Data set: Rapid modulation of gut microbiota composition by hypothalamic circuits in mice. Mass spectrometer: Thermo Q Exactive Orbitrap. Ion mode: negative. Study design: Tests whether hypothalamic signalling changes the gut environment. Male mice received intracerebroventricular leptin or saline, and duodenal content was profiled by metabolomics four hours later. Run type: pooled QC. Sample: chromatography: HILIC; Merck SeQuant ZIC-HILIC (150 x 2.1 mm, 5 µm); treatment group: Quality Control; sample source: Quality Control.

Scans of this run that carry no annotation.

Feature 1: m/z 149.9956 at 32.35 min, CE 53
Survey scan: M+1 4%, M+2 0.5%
64.8938[10],65.0011[11],106.0063[66],106.0123[18],149.9955[100]

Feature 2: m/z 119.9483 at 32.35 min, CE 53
61.9884[100]

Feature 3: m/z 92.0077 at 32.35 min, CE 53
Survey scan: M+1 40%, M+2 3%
61.0425[100],85.7433[77]

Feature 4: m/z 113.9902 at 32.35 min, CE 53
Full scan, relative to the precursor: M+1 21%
67.0612[24],68.9172[29],68.9958[95],69.9993[100]

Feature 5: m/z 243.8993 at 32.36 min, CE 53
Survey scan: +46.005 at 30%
50.9490[8],61.9884[100],67.0212[11],91.9909[32]

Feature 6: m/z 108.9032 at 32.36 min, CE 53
50.7549[67],56.3581[73],60.3275[73],62.1735[82],66.9648[74],70.1798[100],105.8827[84]

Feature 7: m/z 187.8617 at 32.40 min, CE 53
61.9883[100],91.9900[5],141.8694[46],159.8802[37],187.8615[4]

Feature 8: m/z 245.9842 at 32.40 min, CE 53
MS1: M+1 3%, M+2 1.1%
61.9883[100]

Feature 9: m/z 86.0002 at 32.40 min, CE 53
55.8358[3],61.2182[4],86.0002[100]

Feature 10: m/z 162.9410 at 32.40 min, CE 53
61.9883[100]

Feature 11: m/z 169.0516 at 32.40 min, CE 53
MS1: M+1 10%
83.0146[100],84.0052[63],85.0303[73],91.9917[72]

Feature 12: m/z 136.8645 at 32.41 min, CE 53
58.9454[15],59.0893[15],59.9070[14],65.9986[36],79.9581[29],91.9934[19],102.1179[17],136.8642[100]

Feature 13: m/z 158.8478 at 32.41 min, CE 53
54.0444[47],91.9894[78],96.9562[54],119.9650[56],158.8475[100]

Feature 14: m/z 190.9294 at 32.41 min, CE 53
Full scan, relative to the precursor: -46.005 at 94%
61.9884[66],91.9899[64],92.9993[100],175.8477[61]

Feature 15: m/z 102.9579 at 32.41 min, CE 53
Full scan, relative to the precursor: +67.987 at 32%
52.5351[25],59.0139[29],61.9884[100],64.4634[24],82.9786[21]

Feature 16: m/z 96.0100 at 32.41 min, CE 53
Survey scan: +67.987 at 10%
50.0035[70],66.9269[13],68.0143[100],92.1239[13],96.0102[46]

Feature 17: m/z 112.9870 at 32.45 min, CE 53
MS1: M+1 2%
68.9959[100]

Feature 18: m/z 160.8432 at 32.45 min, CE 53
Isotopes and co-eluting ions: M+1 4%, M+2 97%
83.0007[4],101.1271[4],131.3871[4],150.4160[4],160.8435[100]

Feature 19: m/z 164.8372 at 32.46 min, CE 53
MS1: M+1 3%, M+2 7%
53.9704[12],61.9884[54],97.0680[13],164.8377[100]

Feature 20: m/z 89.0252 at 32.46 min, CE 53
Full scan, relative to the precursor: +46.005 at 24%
51.1859[10],51.7283[11],69.6371[12],89.0252[100]

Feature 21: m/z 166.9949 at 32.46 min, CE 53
52.4246[12],68.9958[100],75.6620[14],80.2015[14],91.9914[18],111.1920[14],111.4552[16],121.9097[16],122.6281[20],133.3916[17],136.7186[17],149.7270[16],151.4121[22],157.5681[15]

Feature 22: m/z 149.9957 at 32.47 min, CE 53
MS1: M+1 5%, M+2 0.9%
51.8647[73],57.9412[88],63.9341[97],65.1084[100],67.4960[91],80.7768[99],141.0287[97]

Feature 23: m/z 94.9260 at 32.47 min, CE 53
81.8984[45],83.9230[41],91.9928[100],94.9260[99]

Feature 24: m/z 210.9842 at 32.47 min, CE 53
61.9023[39],68.9961[68],71.0136[49],91.9905[100]

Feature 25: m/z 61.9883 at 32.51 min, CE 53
61.9884[100]

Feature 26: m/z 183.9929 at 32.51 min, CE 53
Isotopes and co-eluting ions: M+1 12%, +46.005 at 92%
68.9959[100],69.9993[47],112.9877[7],113.9906[20]

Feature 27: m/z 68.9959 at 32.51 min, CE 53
59.9652[100]

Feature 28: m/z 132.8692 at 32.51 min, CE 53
53.9310[4],68.9958[100],71.0141[27],105.0454[5],112.9871[11],115.0052[31],132.8693[85]

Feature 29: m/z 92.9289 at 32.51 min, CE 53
64.0069[25],65.0146[100],65.9987[37],90.8658[17],92.9291[68]

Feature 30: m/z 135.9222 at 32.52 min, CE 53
52.9018[5],53.4679[5],61.9884[100],68.5501[6],113.6960[5],123.2107[6]

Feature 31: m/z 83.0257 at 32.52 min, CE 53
70.0204[7],70.2070[7],71.4100[7],71.6796[7],77.7496[6],83.0256[100]

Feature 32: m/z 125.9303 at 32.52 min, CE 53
54.3745[27],65.9985[35],70.2328[28],71.5329[29],75.3346[27],91.6775[29],91.9931[50],114.8104[31],125.9305[100]

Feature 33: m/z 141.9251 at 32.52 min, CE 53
60.9258[17],91.9895[25],99.9271[100],109.9353[52]

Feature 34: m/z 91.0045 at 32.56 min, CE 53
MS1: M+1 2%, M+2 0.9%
53.4593[92],57.4653[77],60.0718[81],73.2375[83],77.2505[89],83.5577[100],85.8756[82]

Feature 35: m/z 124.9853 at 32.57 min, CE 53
61.9884[100],96.9612[12]

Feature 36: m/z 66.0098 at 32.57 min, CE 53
66.0099[100]

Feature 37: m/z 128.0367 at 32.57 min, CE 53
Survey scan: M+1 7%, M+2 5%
50.9756[24],55.4599[27],62.4419[32],63.5190[29],91.9925[65],111.1897[28],128.0368[100]

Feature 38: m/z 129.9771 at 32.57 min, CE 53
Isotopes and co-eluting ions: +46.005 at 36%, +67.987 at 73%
53.8263[7],55.0386[7],61.9883[100],67.6637[6],77.5453[7],102.7342[7],110.4985[8]

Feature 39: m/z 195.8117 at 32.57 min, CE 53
61.9885[32],91.9910[33],100.1286[19],160.8441[100],178.0492[18],195.8122[24]

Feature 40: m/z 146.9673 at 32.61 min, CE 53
61.9885[100]

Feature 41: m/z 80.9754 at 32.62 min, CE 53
57.6524[87],59.9181[94],61.5274[100]

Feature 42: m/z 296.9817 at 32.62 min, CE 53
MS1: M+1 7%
68.9959[100],79.9582[9],91.9900[18],93.9345[8],112.9872[20],119.0517[22],131.9136[9],183.0133[26],290.1395[8]

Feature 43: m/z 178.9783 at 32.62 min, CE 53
51.1309[12],53.3941[13],54.4553[16],78.1920[14],84.9913[100],91.9913[34],162.1859[14],167.5900[14]

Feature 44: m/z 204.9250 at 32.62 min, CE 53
61.9884[100],76.0992[7],91.9924[16],108.9948[7]

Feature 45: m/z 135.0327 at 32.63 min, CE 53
61.9459[31],65.0145[99],91.9896[71],91.9947[30],92.0264[100],99.9270[78],135.0329[91]

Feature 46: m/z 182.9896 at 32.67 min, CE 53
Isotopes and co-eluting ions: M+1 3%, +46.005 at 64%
68.9959[100],112.9872[27]

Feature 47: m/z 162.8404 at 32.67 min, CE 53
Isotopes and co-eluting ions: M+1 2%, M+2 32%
61.9884[100],162.8405[50]

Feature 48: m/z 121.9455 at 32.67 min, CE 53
61.9884[100]

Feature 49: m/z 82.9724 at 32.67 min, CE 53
63.2874[100],77.0359[89],81.4038[91]

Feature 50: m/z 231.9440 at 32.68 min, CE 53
61.9884[100],68.9963[4],99.9268[14],115.9221[5]

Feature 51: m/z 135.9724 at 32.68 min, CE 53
61.9884[100],63.7129[4],68.2130[6],69.7671[4],80.2163[5],82.7426[5],91.9919[8],94.2185[5],94.2822[5],113.4648[5],115.8300[5],135.9723[13]

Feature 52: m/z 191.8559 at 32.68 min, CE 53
52.9941[13],61.9885[100],63.9418[11],82.9985[11],91.9908[17],145.8639[25],180.0475[14]

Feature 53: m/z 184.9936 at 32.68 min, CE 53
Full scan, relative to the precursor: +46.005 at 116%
68.9958[100],86.0818[12],91.9920[22],114.9911[23]

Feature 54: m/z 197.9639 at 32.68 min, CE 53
61.9884[100],68.9959[37],90.1254[9],91.9913[17],110.8493[11],160.8437[16],162.8402[65]

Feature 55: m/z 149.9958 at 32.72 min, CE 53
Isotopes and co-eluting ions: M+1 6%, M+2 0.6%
103.2170[13],106.0060[53],128.9704[14],149.9962[100]

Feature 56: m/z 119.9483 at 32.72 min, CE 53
61.9884[100]

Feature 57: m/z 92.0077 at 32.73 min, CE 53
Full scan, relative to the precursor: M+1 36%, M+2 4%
52.5705[87],55.6564[93],61.7630[88],63.4590[84],70.3523[79],80.6146[100]

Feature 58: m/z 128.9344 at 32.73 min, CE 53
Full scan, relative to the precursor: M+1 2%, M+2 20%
64.0237[9],82.0703[9],84.9438[100],97.3004[10],102.8262[10]

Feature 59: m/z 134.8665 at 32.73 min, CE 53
65.0145[9],68.0744[5],90.8895[6],91.9916[12],92.0263[14],99.9268[8],134.8669[100]

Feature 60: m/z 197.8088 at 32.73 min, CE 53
61.9884[100],68.9961[41],91.9917[26],95.8999[12],98.9080[12],160.8438[34],162.8408[53],178.8887[14],185.1682[16],197.8090[18]
